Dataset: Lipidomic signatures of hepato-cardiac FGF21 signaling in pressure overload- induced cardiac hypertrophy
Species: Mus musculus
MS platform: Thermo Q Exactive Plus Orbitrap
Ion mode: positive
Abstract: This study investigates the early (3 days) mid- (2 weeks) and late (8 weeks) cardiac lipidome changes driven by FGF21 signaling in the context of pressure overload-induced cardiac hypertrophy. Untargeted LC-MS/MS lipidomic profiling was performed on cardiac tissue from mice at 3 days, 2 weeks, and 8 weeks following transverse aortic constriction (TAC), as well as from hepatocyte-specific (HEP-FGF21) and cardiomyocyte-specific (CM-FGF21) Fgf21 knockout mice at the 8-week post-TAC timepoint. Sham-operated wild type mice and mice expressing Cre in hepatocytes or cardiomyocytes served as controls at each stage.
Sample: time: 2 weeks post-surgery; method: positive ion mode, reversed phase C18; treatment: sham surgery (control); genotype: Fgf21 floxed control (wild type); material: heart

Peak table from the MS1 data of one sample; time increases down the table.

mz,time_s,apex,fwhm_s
910.7632,961,6.4e5,12
1021.8690,961,5.6e5,24
284.3304,961,1.6e5,14
932.8054,964,1.7e6,8
988.8312,964,1.5e6,10
839.7889,964,1.1e6,10
864.7817,964,1.1e6,14
932.8369,964,1.1e6,12
561.5236,964,7.1e5,16
962.7904,964,4.7e5,8
376.2325,964,2.4e5,239
344.2426,964,2.2e5,213
434.2746,964,2.0e5,207
300.2010,964,1.9e5,78
835.6045,964,1.7e5,75
1052.8617,965,8.6e5,14
948.8425,965,4.4e5,12
313.2729,965,4.3e5,8
420.2584,965,2.3e5,63
246.2421,965,2.2e5,8
184.1804,965,1.9e5,26
320.2064,965,1.8e5,188
883.7740,967,2.3e6,6
274.2733,967,1.2e6,75
318.1904,967,4.5e5,10
473.2639,967,3.9e5,20
290.1590,967,3.9e5,10
396.3316,967,3.4e5,282
931.7708,969,2.1e6,16
909.8078,969,2.0e6,10
996.8658,969,1.9e6,12
1010.8812,969,9.0e5,12
1025.8934,969,3.9e5,6
364.2320,969,2.7e5,51
346.2219,969,2.6e5,209
352.3049,969,2.0e5,48
478.3005,969,1.4e5,12
1002.8212,971,2.3e6,8
856.7749,971,9.6e5,10
476.3217,971,3.2e5,169
474.3054,971,1.9e5,24
1028.8626,973,2.3e6,12
889.7860,973,2.0e6,8
388.2690,973,3.9e5,186
1449.9771,973,2.2e5,21
348.2371,973,1.7e5,22
807.5731,973,1.5e5,72
446.2747,973,1.4e5,181
422.2754,973,1.4e5,169
180.1016,973,1.3e5,14
858.7917,976,1.9e6,14
1062.9411,976,1.7e6,18
983.8022,976,1.6e6,16
957.7871,976,1.3e6,10
394.2795,976,2.5e5,101
416.2641,976,2.0e5,170
504.3524,976,2.0e5,24
474.3419,976,1.4e5,8
1004.8371,978,1.6e6,8
990.8472,978,1.6e6,10
888.7820,978,1.3e6,10
1054.8771,978,9.5e5,16
1074.9413,978,9.1e5,19
1471.0330,978,2.6e5,21
464.3222,978,1.6e5,170
1016.8634,980,8.7e5,10
1010.8218,980,3.4e5,14
503.3198,980,2.2e5,167
318.3152,980,2.2e5,169
550.6279,980,1.3e5,25
881.7563,982,2.1e6,8
867.8215,982,1.8e6,8
960.8671,982,1.7e6,10
907.8503,982,1.4e6,8
908.8626,982,1.3e6,12
923.8727,982,8.7e5,8
859.7748,982,8.3e5,8
415.2108,982,6.3e5,47
474.2843,982,4.8e5,16
300.1438,982,3.7e5,10
390.2482,982,2.9e5,221
394.3520,982,2.7e5,10
354.2842,982,2.7e5,41
424.3625,982,2.6e5,42
228.1956,982,2.3e5,163
332.2061,982,2.2e5,53
502.3738,982,1.8e5,183
496.4208,982,1.6e5,170
748.5423,982,1.5e5,163
605.5507,984,1.8e6,8
933.7869,984,1.7e6,10
629.5502,984,1.5e6,6
970.8547,984,1.5e6,8
1012.8974,984,8.4e5,10
631.5662,984,6.4e5,8
911.8039,984,6.3e5,17
290.2682,984,3.3e5,10
341.3043,984,3.2e5,8
378.2482,984,2.3e5,169
570.4579,984,2.1e5,171
362.2166,984,2.1e5,168
692.5224,984,1.9e5,64
275.2767,984,1.7e5,23
334.1852,984,1.4e5,14
1038.9409,986,2.0e6,14
959.8012,986,9.0e5,16
1088.9561,986,6.3e5,21
1009.8186,986,4.2e5,14
448.2904,986,2.7e5,184
778.5900,986,2.2e5,48
450.3068,986,2.0e5,169
430.2799,986,1.8e5,183
372.2740,986,1.7e5,167
506.3325,986,1.5e5,168
444.3319,986,1.5e5,169
492.3166,986,1.3e5,169
953.8128,988,1.9e6,6
916.8116,988,9.0e5,13
418.2796,988,3.4e5,210
420.2953,988,2.3e5,169
460.2904,988,1.8e5,168
164.1433,988,1.6e5,100
980.8387,990,2.1e6,13
908.8629,990,7.6e5,6
1056.8947,990,7.0e5,11
985.8185,990,5.4e5,9
402.2848,990,3.0e5,159
520.3481,990,1.6e5,150
342.2270,990,1.6e5,166
886.8228,992,2.2e6,9
942.8260,992,1.6e6,9
1050.9407,992,1.4e6,11
1076.9572,992,1.2e6,9
1064.9567,992,1.0e6,11
1090.9730,992,9.1e5,9
1011.8333,992,5.6e5,11
1082.9102,992,1.9e5,15
624.6407,992,1.8e5,168
1018.8789,994,1.0e6,8
1102.9727,994,3.7e5,19
652.6718,994,1.3e5,151
962.8530,996,1.9e6,13
936.8086,996,1.7e6,15
1058.9092,996,4.1e5,19
384.2742,996,9.9e4,146
603.5343,998,2.2e6,8
946.8548,998,2.2e6,10
909.7876,998,1.7e6,8
920.8413,998,1.7e6,8
935.8029,998,1.5e6,8
962.8816,998,1.5e6,11
961.8175,998,1.4e6,8
882.8302,998,1.1e6,13
937.8969,998,1.1e6,13
988.8985,998,1.1e6,10
551.5029,998,7.8e5,8
1014.9137,998,6.8e5,13
1003.9099,998,4.8e5,8
406.2796,998,3.9e5,203
788.6168,998,2.0e5,34
518.3323,998,1.5e5,160
195.1379,998,1.4e5,159
529.4144,998,1.2e5,152
912.8377,1000,1.6e6,13
1052.9561,1000,1.3e6,11
1066.9720,1000,8.6e5,17
987.8326,1000,4.4e5,10
1116.9875,1000,1.9e5,19
787.6686,1000,9.6e4,31
1076.9573,1002,8.0e5,11
1023.9122,1002,4.7e5,11
1064.9567,1002,4.6e5,11
1059.9128,1002,2.8e5,17
430.3890,1002,9.6e4,154
856.8121,1005,7.3e5,6
1078.9716,1005,5.5e5,17
971.8570,1005,3.0e5,13
1180.0293,1005,1.1e5,9
866.8175,1007,1.7e6,9
1092.9878,1007,4.8e5,13
1104.9890,1007,3.5e5,18
1119.0037,1007,2.8e5,9
1039.8666,1007,1.5e5,13
1047.9123,1007,1.4e5,13
914.8543,1009,1.3e6,9
990.8844,1009,1.1e6,9
909.8455,1011,4.5e5,11
962.8885,1011,3.2e5,6
1179.0256,1011,2.6e5,11
414.2848,1011,1.2e5,153
275.2771,1011,1.0e5,143
414.3212,1011,9.6e4,137
1054.9727,1013,1.8e6,11
909.8597,1013,1.6e6,9
922.8794,1013,1.5e6,6
1068.9883,1013,1.5e6,9
963.8342,1013,1.1e6,13
964.9242,1013,7.5e5,11
458.3477,1013,1.3e5,167
374.2897,1013,1.1e5,141
